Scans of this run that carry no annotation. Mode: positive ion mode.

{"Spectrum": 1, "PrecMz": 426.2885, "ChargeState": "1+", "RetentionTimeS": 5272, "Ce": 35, "mz": [163.203,183.004,239.078,251.115,253.986,255.304,267.173,281.323,287.084,311.117,313.845,334.289,338.891,354.061,377.430,388.238,390.385,394.251,395.208,408.202,409.499,410.491], "int": [14,7,7,7,9,6,8,8,5,5,6,5,15,6,11,6,35,7,9,100,16,13]}

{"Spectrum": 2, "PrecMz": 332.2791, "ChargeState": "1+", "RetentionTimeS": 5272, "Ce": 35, "mz": [108.013,225.244,237.138,255.013,261.013,262.180,270.959,282.996,285.841,287.113,288.291,294.300,296.342,300.929,304.254,314.250,315.036], "int": [12,13,16,12,24,30,12,12,9,34,12,48,74,55,64,100,30]}

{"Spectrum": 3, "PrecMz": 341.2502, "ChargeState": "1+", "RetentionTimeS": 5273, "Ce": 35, "mz": [159.128,165.884,166.946,175.138,210.997,229.237,279.323,307.239,325.334], "int": [2,4,4,4,4,4,3,3,100]}

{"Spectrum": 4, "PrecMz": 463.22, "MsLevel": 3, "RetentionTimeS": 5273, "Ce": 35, "mz": [156.224,162.434,265.388,266.511,279.195,283.111,295.282,308.271,309.565,340.509,419.033,420.173,445.324], "int": [7,6,15,100,4,7,8,51,21,6,16,80,10]}

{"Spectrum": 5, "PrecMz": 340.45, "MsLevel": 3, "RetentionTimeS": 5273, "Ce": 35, "mz": [111.113,119.777,122.181,124.134,131.309,134.155,151.260,153.084,247.302,262.518,304.346], "int": [17,24,25,42,34,28,38,35,100,25,58]}

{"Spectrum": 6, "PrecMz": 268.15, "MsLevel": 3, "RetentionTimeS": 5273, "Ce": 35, "mz": [212.138,252.170], "int": [100,7]}

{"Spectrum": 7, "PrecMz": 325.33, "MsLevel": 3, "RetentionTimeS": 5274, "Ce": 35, "mz": [117.095,131.175,149.188,157.159,164.837,167.045,171.071,181.133,183.172,185.165,197.212,225.291,230.985,241.223,247.157,249.334,289.232,297.456,307.230,309.417], "int": [13,18,9,4,5,11,14,12,9,7,7,6,30,14,50,23,10,21,100,16]}

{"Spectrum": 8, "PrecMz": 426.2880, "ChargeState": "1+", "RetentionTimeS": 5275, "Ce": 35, "mz": [127.109,149.105,186.004,215.045,263.093,344.993,357.378,373.033,385.211,390.391,391.144,407.664,408.277], "int": [4,10,4,5,9,6,26,10,20,11,18,14,100]}

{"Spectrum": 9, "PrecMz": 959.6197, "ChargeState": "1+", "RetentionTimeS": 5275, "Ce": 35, "mz": [305.287,480.435,875.392,911.327,926.760], "int": [13,100,32,37,42]}

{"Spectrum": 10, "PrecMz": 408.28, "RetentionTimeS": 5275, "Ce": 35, "mz": [147.104,154.850,225.230,227.100,232.990,257.165,264.952,269.156,281.117,323.322,333.204,341.246,355.423,358.653,359.316,367.150,373.407,374.308,375.176,390.314,391.423,399.661], "int": [13,14,6,15,7,11,7,40,7,15,11,32,18,12,22,64,13,18,9,100,22,20]}

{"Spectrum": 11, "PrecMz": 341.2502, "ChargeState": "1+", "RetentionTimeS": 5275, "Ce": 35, "mz": [123.021,125.068,135.030,136.961,142.933,144.118,149.905,165.005,185.105,198.885,223.043,240.218,241.121,243.045,247.191,247.838,249.211,257.813,294.088,307.277,324.787,326.380], "int": [4,2,6,2,3,2,4,4,7,4,3,3,3,5,9,4,22,5,8,48,100,10]}

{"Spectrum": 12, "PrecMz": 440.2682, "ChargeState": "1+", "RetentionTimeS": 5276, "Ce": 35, "mz": [164.199,167.011,173.128,175.104,180.992,208.998,229.978,253.160,274.774,277.232,325.152,327.178,349.870,353.325,384.418,387.015,391.477,399.375,400.294,403.676,408.794,422.166], "int": [10,5,16,5,9,7,7,16,5,6,8,13,17,47,6,14,13,16,14,26,11,100]}

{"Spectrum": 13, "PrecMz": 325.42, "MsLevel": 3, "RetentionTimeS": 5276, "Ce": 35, "mz": [111.060,117.065,149.119,158.824,170.991,185.217,195.328,207.060,229.048,247.295,249.451,289.231,297.252,307.189,308.628,314.144], "int": [4,3,4,5,12,4,2,3,7,26,7,3,5,100,8,3]}

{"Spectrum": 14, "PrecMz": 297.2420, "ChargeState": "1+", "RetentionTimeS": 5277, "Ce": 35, "mz": [152.958,168.978,182.931,196.972,211.221,221.225,225.014,227.141,239.164,243.175,251.211,255.253,261.088,279.222], "int": [3,3,2,7,2,3,3,2,12,4,5,3,4,100]}

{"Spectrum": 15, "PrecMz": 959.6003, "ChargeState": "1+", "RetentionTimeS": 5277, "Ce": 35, "mz": [339.324,462.166,478.804,480.339,841.468,861.460,919.641], "int": [79,22,10,100,36,18,11]}

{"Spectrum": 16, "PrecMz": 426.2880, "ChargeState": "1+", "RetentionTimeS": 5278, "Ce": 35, "mz": [171.074,189.220,217.144,234.034,242.054,245.125,253.089,271.286,300.142,328.408,332.360,354.194,357.133,367.007,373.276,386.075,390.759,395.328,403.166,408.074,408.694,409.477], "int": [5,10,13,10,8,16,8,6,6,15,8,8,32,8,8,7,41,18,8,100,51,13]}

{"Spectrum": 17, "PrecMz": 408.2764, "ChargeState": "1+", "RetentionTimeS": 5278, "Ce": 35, "mz": [142.982,144.938,173.036,180.056,193.201,235.227,271.706,281.312,287.012,314.234,322.853,342.838,348.342,359.206,377.061,390.405,391.063], "int": [14,66,38,35,68,17,12,19,34,52,14,50,35,33,70,100,78]}

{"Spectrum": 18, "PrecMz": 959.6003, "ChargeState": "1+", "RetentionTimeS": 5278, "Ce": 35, "mz": [339.492,479.909,481.376,925.605], "int": [15,67,100,33]}

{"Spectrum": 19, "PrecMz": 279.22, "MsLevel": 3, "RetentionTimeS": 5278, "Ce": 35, "mz": [96.986,108.938,119.034,121.135,122.928,136.896,140.890,145.012,161.205,163.291,165.235,169.027,173.035,182.955,189.198,193.211,201.391,203.218,221.082,237.299,243.288,261.211], "int": [12,17,14,8,16,11,7,8,9,33,13,16,11,13,29,9,14,17,31,7,100,78]}

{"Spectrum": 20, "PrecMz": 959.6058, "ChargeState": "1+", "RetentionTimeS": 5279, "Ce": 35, "mz": [284.274,338.935,339.657,462.384,480.273,713.353,748.887,898.127,898.780], "int": [3,10,11,5,100,4,5,6,7]}

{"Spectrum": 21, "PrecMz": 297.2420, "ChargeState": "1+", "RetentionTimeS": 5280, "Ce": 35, "mz": [138.947,155.057,182.968,197.122,201.189,211.119,221.259,227.086,233.127,237.169,239.132,251.032,255.215,279.255], "int": [2,3,3,4,2,4,3,2,3,5,12,3,2,100]}

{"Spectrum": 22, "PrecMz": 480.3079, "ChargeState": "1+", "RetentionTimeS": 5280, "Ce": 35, "mz": [184.094,339.338,340.352,341.393,462.146,463.324,464.372], "int": [14,2,5,13,2,12,100]}

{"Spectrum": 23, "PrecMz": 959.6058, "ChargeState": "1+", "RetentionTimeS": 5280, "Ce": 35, "mz": [339.457,480.408,481.235], "int": [9,23,100]}

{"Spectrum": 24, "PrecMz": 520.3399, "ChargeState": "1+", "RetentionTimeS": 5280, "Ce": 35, "mz": [184.026,477.283,502.507,511.472], "int": [26,4,100,2]}

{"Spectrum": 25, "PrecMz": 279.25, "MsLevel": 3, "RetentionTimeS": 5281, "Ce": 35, "mz": [138.573,149.149,159.032,160.833,165.137,167.159,168.994,173.325,179.048,181.263,183.049,187.074,193.182,197.111,203.127,211.267,219.116,221.151,233.227,237.142,243.250,261.243], "int": [6,10,12,12,8,11,12,8,17,14,7,11,8,11,11,6,12,46,8,9,100,83]}

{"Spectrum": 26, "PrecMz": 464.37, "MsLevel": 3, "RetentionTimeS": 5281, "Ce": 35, "mz": [166.141,281.393,310.082,405.273,421.283,446.651], "int": [4,2,2,100,6,9]}

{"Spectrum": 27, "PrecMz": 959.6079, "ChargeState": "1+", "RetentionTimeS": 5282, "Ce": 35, "mz": [339.365,462.353,480.213,548.302,735.018,802.763,873.572,879.539,940.601], "int": [11,22,100,3,14,3,2,8,22]}

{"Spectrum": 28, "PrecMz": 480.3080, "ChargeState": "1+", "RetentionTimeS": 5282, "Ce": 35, "mz": [184.048,341.311,420.768,462.358,463.381,464.382,465.091], "int": [15,15,2,5,13,100,2]}

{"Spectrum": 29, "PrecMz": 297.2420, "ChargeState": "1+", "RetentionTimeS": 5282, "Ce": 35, "mz": [139.014,152.913,167.180,183.100,185.217,197.020,211.080,221.046,233.160,237.231,239.048,251.104,261.241,279.259], "int": [3,2,2,3,3,3,3,2,3,6,9,9,5,100]}

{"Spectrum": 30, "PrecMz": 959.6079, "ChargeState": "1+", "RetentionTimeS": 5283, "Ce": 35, "mz": [436.893,462.309,463.387,478.304,480.249,481.542,603.474,695.679,699.886,763.960,840.246,857.602,901.389,917.365,929.738], "int": [25,13,77,43,100,43,25,41,13,17,44,18,16,35,9]}

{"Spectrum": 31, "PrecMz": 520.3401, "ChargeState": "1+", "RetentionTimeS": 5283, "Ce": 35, "mz": [184.089,477.057,502.469,517.472], "int": [24,2,100,2]}

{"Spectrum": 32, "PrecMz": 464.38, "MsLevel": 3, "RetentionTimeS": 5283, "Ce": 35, "mz": [162.851,225.003,268.136,269.335,405.285,421.220], "int": [5,3,4,4,100,26]}

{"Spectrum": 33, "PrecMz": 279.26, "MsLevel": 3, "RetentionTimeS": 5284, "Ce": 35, "mz": [80.947,82.849,95.092,106.914,135.036,137.175,147.139,149.206,155.073,159.272,163.003,168.996,173.109,175.104,183.077,191.139,193.390,203.235,221.139,237.374,243.285,261.283], "int": [15,22,18,24,15,21,16,19,14,31,14,66,38,44,38,20,22,27,69,71,100,67]}

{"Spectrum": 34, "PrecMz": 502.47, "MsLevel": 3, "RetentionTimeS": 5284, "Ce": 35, "mz": [289.199,307.125,336.220,410.697,443.194], "int": [8,9,42,4,100]}

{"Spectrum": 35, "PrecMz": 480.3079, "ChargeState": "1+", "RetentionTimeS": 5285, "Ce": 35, "mz": [339.358,419.173,462.248], "int": [55,4,100]}

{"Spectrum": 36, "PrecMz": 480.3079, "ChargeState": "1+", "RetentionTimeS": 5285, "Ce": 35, "mz": [184.067,340.388,341.367,420.426,463.754,464.424], "int": [19,5,15,2,25,100]}

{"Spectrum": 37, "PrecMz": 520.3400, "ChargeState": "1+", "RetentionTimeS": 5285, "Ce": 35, "mz": [183.968,303.795,477.458,479.120,502.546], "int": [34,6,4,7,100]}

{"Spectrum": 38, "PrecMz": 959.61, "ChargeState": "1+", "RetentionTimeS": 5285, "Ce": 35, "mz": [462.366,481.285,482.520,727.251,841.567,943.248], "int": [23,79,28,28,100,86]}

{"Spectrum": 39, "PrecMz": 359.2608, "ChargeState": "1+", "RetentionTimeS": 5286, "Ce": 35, "mz": [177.193,201.114,247.205,251.152,265.147,323.093,341.320], "int": [3,5,5,21,9,6,100]}

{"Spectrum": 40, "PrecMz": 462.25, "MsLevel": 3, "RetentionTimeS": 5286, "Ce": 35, "mz": [154.757,193.289,198.006,247.544,265.288,308.380,320.977,339.268,364.616,419.156,444.511], "int": [3,2,3,3,35,20,3,3,2,100,9]}

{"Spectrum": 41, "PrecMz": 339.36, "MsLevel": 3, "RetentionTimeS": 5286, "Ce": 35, "mz": [107.076,108.947,120.987,123.075,135.022,148.978,151.205,157.152,160.986,163.183,164.802,167.205,173.207,177.297,179.290,191.068,195.198,245.261,247.222,263.065,265.365,303.309], "int": [9,22,42,5,59,35,10,5,13,25,9,8,11,12,5,19,7,7,41,10,100,9]}

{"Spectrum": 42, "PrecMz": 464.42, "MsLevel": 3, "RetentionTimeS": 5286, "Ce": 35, "mz": [236.543,265.690,269.401,405.336,421.338], "int": [17,9,7,100,11]}

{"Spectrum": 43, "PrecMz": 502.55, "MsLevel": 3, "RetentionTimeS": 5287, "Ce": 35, "mz": [162.732,201.286,319.707,379.667,442.877,443.519], "int": [4,2,3,10,6,100]}

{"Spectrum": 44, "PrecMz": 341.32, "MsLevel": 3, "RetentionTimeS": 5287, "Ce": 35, "mz": [121.134,122.495,135.089,145.265,149.301,159.052,161.280,200.764,209.236,211.227,229.282,233.141,251.442,259.251,266.781,295.483,297.514,299.337,323.479], "int": [42,6,92,9,20,14,23,13,31,34,58,100,49,82,41,11,43,88,44]}

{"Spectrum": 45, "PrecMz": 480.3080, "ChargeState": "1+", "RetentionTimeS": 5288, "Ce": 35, "mz": [339.324,419.164,462.247], "int": [49,6,100]}

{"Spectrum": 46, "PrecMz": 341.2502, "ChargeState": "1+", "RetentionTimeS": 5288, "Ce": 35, "mz": [157.087,173.125,183.041,187.114,247.265,299.281,305.300,323.377], "int": [6,3,2,3,5,2,5,100]}

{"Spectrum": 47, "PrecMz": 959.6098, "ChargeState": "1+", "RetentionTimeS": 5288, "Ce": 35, "mz": [293.325,314.840,340.358,462.050,481.312,907.220,915.153,942.556], "int": [17,30,77,23,38,25,100,62]}

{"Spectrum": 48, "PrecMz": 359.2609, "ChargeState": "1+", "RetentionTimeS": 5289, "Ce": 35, "mz": [179.084,209.865,251.318,265.265,313.124,330.924,341.353], "int": [2,2,37,15,2,2,100]}

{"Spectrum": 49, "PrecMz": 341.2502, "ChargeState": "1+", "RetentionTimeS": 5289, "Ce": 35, "mz": [109.068,227.283,249.159,282.805,294.283,301.368,307.291,325.339,326.144], "int": [4,2,2,3,5,2,13,100,4]}

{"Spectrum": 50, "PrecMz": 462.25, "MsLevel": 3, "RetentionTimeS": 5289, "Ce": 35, "mz": [154.999,265.240,278.875,279.527,308.257,349.050,363.275,364.345,419.196,444.517], "int": [9,25,2,2,7,3,3,2,100,3]}

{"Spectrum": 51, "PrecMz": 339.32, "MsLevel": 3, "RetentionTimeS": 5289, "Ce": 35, "mz": [107.134,108.935,115.148,121.107,122.614,131.032,135.083,137.178,149.065,151.080,163.117,165.540,177.155,178.883,190.962,209.186,229.203,247.107,263.185,265.303,285.499,321.194], "int": [26,52,12,71,15,13,24,28,91,12,33,15,41,15,22,35,11,95,11,100,11,22]}

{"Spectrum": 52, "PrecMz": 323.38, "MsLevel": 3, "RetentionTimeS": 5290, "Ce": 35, "mz": [120.969,132.858,145.126,152.925,157.055,169.044,178.848,183.061,189.077,197.241,219.198,225.164,237.289,247.332,255.315,263.357,265.233,269.316,277.148,287.067,295.388,305.317], "int": [12,8,8,8,10,45,7,58,6,24,11,12,11,24,10,17,24,16,10,14,24,100]}

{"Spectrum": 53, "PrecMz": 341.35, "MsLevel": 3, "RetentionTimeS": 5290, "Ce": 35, "mz": [107.056,120.929,135.130,149.183,177.122,183.216,235.370,247.464,251.011,294.894], "int": [19,26,100,26,51,27,33,30,29,25]}

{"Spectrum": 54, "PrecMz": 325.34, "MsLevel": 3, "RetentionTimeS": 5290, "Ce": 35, "mz": [96.752,109.118,116.982,136.954,142.999,154.933,156.822,166.181,170.907,185.009,197.272,198.954,206.044,213.139,243.597,247.285,249.408,271.065,289.400,295.002,297.263,307.225], "int": [3,4,17,3,3,4,3,6,2,5,6,7,6,2,3,28,8,7,16,2,10,100]}

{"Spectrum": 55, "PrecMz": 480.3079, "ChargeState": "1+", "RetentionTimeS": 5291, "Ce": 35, "mz": [339.386,419.206,462.303], "int": [51,7,100]}

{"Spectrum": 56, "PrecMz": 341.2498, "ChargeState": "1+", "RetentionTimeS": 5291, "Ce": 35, "mz": [157.049,247.301,305.231,323.286], "int": [3,3,3,100]}

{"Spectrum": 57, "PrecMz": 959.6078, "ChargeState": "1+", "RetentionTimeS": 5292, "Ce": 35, "mz": [480.041,481.418,482.240,530.134,541.113,544.974,698.303,901.521,907.257,916.290,943.106], "int": [22,100,46,10,36,51,23,27,58,31,41]}

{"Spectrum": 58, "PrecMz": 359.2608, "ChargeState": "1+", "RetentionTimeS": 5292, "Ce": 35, "mz": [121.121,191.004,247.155,251.275,265.224,315.292,341.327], "int": [6,3,5,30,12,4,100]}

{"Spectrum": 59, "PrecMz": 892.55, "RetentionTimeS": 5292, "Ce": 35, "mz": [251.113,281.889,353.662,473.878,548.165,594.301,655.114,680.942,771.471,831.641,836.676,856.150,873.420,874.781,875.504], "int": [9,12,5,17,4,18,7,9,10,12,6,8,9,53,100]}

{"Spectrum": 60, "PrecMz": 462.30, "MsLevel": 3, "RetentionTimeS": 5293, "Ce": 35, "mz": [154.949,247.183,265.215,291.454,308.443,339.349,419.174,444.620], "int": [3,3,14,2,20,5,100,3]}

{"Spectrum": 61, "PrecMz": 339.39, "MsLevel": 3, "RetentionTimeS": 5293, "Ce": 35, "mz": [106.859,110.939,119.061,121.000,122.914,125.019,135.067,137.013,139.224,149.070,151.081,159.135,163.100,164.957,177.250,187.037,207.452,223.427,245.138,247.199,261.287,265.206], "int": [8,10,7,65,11,19,34,7,8,21,25,8,28,17,19,13,13,7,9,55,6,100]}

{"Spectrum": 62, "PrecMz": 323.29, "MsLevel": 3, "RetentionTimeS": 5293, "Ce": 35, "mz": [94.877,119.035,128.922,149.174,157.093,159.039,169.007,171.162,177.241,182.957,193.272,197.128,243.308,245.416,247.328,253.312,257.225,265.207,277.364,287.367,295.250,305.331], "int": [4,4,4,8,5,5,24,12,3,53,6,15,3,20,24,5,4,6,4,9,14,100]}

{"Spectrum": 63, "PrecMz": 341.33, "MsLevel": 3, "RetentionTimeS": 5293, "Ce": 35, "mz": [106.814,130.778,135.001,137.021,148.794,159.135,183.091,187.132,191.244,233.186,240.651,244.320,251.288,257.314,299.111,323.308], "int": [5,8,19,5,4,4,8,41,15,51,4,10,88,6,5,100]}

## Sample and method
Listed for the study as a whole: food metagenome, blank sample
Mass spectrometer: LTQ-FT (Thermo Fisher Scientific)
Sample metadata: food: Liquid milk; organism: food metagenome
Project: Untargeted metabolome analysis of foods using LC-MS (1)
